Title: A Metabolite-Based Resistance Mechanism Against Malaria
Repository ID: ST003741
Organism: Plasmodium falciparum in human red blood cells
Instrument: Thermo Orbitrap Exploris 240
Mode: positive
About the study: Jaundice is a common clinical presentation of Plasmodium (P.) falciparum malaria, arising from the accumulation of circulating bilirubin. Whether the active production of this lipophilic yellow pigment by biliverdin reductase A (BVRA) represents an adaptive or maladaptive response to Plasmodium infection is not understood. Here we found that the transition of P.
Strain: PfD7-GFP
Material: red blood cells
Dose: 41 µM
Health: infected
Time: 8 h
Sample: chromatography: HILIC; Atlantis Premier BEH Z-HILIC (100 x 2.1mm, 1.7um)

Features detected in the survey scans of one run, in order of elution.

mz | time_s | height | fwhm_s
400.1594 | 545 | 3.9e4 | 14
263.0822 | 546 | 4.7e5 | 12
247.1083 | 546 | 3.1e5 | 6
162.1122 | 546 | 1.1e5 | 46
368.2192 | 546 | 1.0e5 | 13
526.4304 | 546 | 4.7e4 | 59
317.1451 | 547 | 7.0e4 | 5
114.0660 | 548 | 3.2e5 | 20
122.0810 | 548 | 6.8e4 | 13
425.1661 | 548 | 4.3e4 | 10
89.1071 | 550 | 4.4e4 | 49
129.0656 | 551 | 3.6e5 | 7
126.0217 | 551 | 1.7e5 | 8
339.1997 | 551 | 5.0e4 | 9
355.1736 | 551 | 4.0e4 | 8
169.9855 | 552 | 5.6e4 | 8
221.9904 | 552 | 4.3e4 | 11
124.0787 | 553 | 3.1e5 | 10
74.0600 | 553 | 2.2e5 | 13
164.0292 | 553 | 1.8e5 | 11
102.0547 | 553 | 1.2e5 | 9
180.0031 | 553 | 9.1e4 | 11
352.2453 | 553 | 6.7e4 | 13
217.1292 | 553 | 6.1e4 | 13
168.0426 | 553 | 3.8e4 | 11
217.1180 | 555 | 9.6e4 | 17
75.0933 | 555 | 4.4e4 | 57
374.3007 | 557 | 6.7e4 | 29
263.0870 | 557 | 4.5e4 | 6
388.3164 | 557 | 4.3e4 | 27
162.9067 | 557 | 4.0e4 | 19
159.1489 | 558 | 5.6e4 | 59
130.1588 | 559 | 4.3e5 | 39
156.1493 | 559 | 8.2e4 | 58
305.1478 | 559 | 3.9e4 | 8
115.1228 | 559 | 4.4e5 | 37
116.1068 | 559 | 1.0e5 | 58
157.1333 | 559 | 9.3e4 | 59
209.0951 | 559 | 7.0e4 | 9
118.1224 | 559 | 6.0e4 | 58
185.1645 | 559 | 4.9e4 | 58
114.0911 | 560 | 1.3e5 | 59
206.1019 | 560 | 8.1e4 | 6
265.2019 | 560 | 6.2e4 | 10
242.9250 | 560 | 4.9e4 | 17
279.0929 | 561 | 4.3e4 | 20
375.3211 | 562 | 9.3e4 | 30
393.3384 | 562 | 6.2e4 | 7
226.9512 | 562 | 5.1e4 | 19
385.1283 | 564 | 1.1e5 | 8
284.2063 | 564 | 9.5e4 | 51
182.1649 | 565 | 1.8e5 | 59
240.1802 | 565 | 1.1e5 | 31
394.3521 | 565 | 5.8e4 | 57
266.1594 | 565 | 4.5e4 | 9
184.1805 | 567 | 2.4e5 | 35
100.1119 | 567 | 1.4e5 | 67
185.9884 | 567 | 4.6e4 | 13
162.9671 | 567 | 4.2e4 | 54
210.1961 | 568 | 8.6e4 | 59
344.2273 | 568 | 6.4e4 | 57
125.1071 | 568 | 3.9e4 | 60
75.0996 | 569 | 4.7e5 | 36
287.0804 | 569 | 6.9e4 | 57
364.3416 | 569 | 4.6e4 | 54
253.1214 | 571 | 5.4e4 | 8
139.1227 | 572 | 2.7e5 | 41
327.1294 | 572 | 1.1e5 | 11
172.1329 | 572 | 8.9e4 | 60
251.1849 | 572 | 6.2e4 | 55
134.1173 | 572 | 4.9e4 | 38
64.0156 | 572 | 3.3e5 | 16
88.0755 | 572 | 2.6e5 | 32
102.1275 | 572 | 1.6e5 | 64
619.3523 | 572 | 4.0e4 | 8
299.0433 | 573 | 4.2e5 | 4
72.0807 | 573 | 2.8e5 | 64
83.0602 | 573 | 2.5e5 | 74
317.0071 | 573 | 1.2e5 | 4
190.1257 | 573 | 7.2e4 | 31
352.2453 | 573 | 5.0e4 | 3
146.0810 | 573 | 3.9e4 | 23
521.1676 | 574 | 4.8e5 | 4
283.0693 | 574 | 4.6e5 | 5
537.1418 | 574 | 2.5e5 | 4
167.1540 | 574 | 1.2e5 | 64
228.1954 | 574 | 7.8e4 | 58
186.9807 | 575 | 3.2e5 | 67
285.1386 | 575 | 3.2e5 | 9
756.2592 | 575 | 2.7e5 | 6
302.1140 | 575 | 2.2e5 | 4
300.2012 | 575 | 1.8e5 | 61
225.1264 | 575 | 1.0e5 | 56
81.9209 | 576 | 3.7e5 | 14
537.1156 | 576 | 3.3e5 | 14
298.1619 | 576 | 1.8e5 | 5
171.1489 | 577 | 2.4e5 | 44
846.3422 | 578 | 4.4e5 | 12
337.0496 | 578 | 2.2e5 | 5
734.7792 | 579 | 4.3e5 | 11
119.3014 | 579 | 2.9e5 | 7
88.0753 | 579 | 2.3e5 | 10
296.0229 | 581 | 4.3e5 | 10
152.0366 | 581 | 3.3e5 | 10
759.3388 | 581 | 2.4e5 | 11
541.1138 | 581 | 2.3e5 | 11
119.3019 | 582 | 4.9e5 | 6
241.0930 | 582 | 3.7e5 | 9
242.0982 | 582 | 3.7e5 | 8
312.1946 | 582 | 3.6e5 | 16
99.0897 | 582 | 3.3e5 | 10
70.0642 | 582 | 1.6e5 | 14
503.2002 | 583 | 4.7e5 | 14
481.1953 | 583 | 3.6e5 | 9
60.0275 | 583 | 2.2e5 | 9
79.5900 | 584 | 2.3e5 | 6
760.3598 | 584 | 3.5e5 | 10
836.3497 | 584 | 3.3e5 | 8
221.0949 | 584 | 2.3e5 | 11
79.0210 | 584 | 1.7e5 | 163
521.2410 | 585 | 3.6e5 | 15
756.2579 | 585 | 2.7e5 | 5
295.0250 | 586 | 4.3e5 | 15
518.1595 | 586 | 1.5e5 | 6
618.2348 | 587 | 4.6e5 | 4
286.1591 | 587 | 3.0e5 | 18
83.0602 | 587 | 2.3e5 | 5
302.1140 | 587 | 2.1e5 | 6
262.0848 | 587 | 1.5e5 | 3
555.1054 | 587 | 1.2e5 | 4
759.2661 | 588 | 4.4e5 | 4
521.1675 | 588 | 3.2e5 | 4
64.0156 | 588 | 2.8e5 | 8
279.6857 | 588 | 2.6e5 | 10
194.1171 | 588 | 2.5e5 | 4
537.1416 | 588 | 1.7e5 | 4
277.1043 | 588 | 9.9e4 | 18
261.1305 | 588 | 9.9e4 | 18
317.0071 | 588 | 8.5e4 | 4
143.9586 | 588 | 6.5e4 | 66
190.9791 | 588 | 6.4e4 | 69
192.9759 | 588 | 5.3e4 | 9
113.1071 | 589 | 5.0e5 | 5
72.0806 | 589 | 2.6e5 | 12
167.1540 | 589 | 1.4e5 | 120
298.1538 | 589 | 1.3e5 | 6
217.1043 | 589 | 1.1e5 | 50
118.1224 | 589 | 7.1e4 | 11
424.3627 | 589 | 6.0e4 | 269
95.0601 | 589 | 5.3e4 | 5
114.0660 | 590 | 3.5e5 | 53
132.1016 | 590 | 3.5e5 | 53
239.0996 | 590 | 2.3e5 | 4
299.0432 | 590 | 2.2e5 | 6
131.1177 | 590 | 1.4e5 | 110
617.1790 | 590 | 1.2e5 | 29
132.0765 | 590 | 7.2e4 | 15
619.3525 | 590 | 6.6e4 | 43
210.1099 | 590 | 6.0e4 | 6
125.0707 | 590 | 5.5e4 | 411
125.1071 | 590 | 5.4e4 | 12
352.2451 | 590 | 4.2e4 | 7
129.1020 | 591 | 2.3e5 | 49
83.0601 | 591 | 1.6e5 | 3
406.1314 | 591 | 1.5e5 | 6
90.0911 | 591 | 1.1e5 | 109
422.1052 | 591 | 7.0e4 | 6
144.0653 | 591 | 5.9e4 | 54
388.3164 | 591 | 4.8e4 | 7
162.9672 | 591 | 4.2e4 | 12
118.0860 | 592 | 4.7e5 | 35
88.0755 | 592 | 2.4e5 | 14
280.1873 | 592 | 7.2e4 | 11
374.3007 | 592 | 5.7e4 | 7
198.1171 | 592 | 5.3e4 | 6
194.1172 | 593 | 4.0e5 | 21
76.0391 | 593 | 3.1e5 | 15
146.1649 | 594 | 3.1e5 | 8
203.2227 | 594 | 2.0e5 | 17
83.0602 | 594 | 1.9e5 | 73
368.2192 | 594 | 8.4e4 | 8
95.0601 | 594 | 5.7e4 | 6
408.3678 | 594 | 4.8e4 | 157
312.1908 | 594 | 4.6e4 | 5
154.1336 | 595 | 3.1e5 | 8
199.1205 | 595 | 1.9e5 | 7
233.0782 | 595 | 7.0e4 | 32
279.0596 | 595 | 6.0e4 | 7
182.9808 | 595 | 4.4e4 | 13
147.0723 | 596 | 1.7e5 | 4
162.1122 | 596 | 1.1e5 | 17
232.1653 | 596 | 5.0e4 | 10
191.0400 | 597 | 4.7e5 | 6
472.2395 | 597 | 9.2e4 | 10
290.9651 | 597 | 6.5e4 | 11
300.0839 | 597 | 4.9e4 | 15
619.6867 | 597 | 4.2e4 | 12
87.0915 | 597 | 3.8e4 | 75
271.9810 | 597 | 3.8e4 | 8
245.0201 | 598 | 1.2e5 | 12
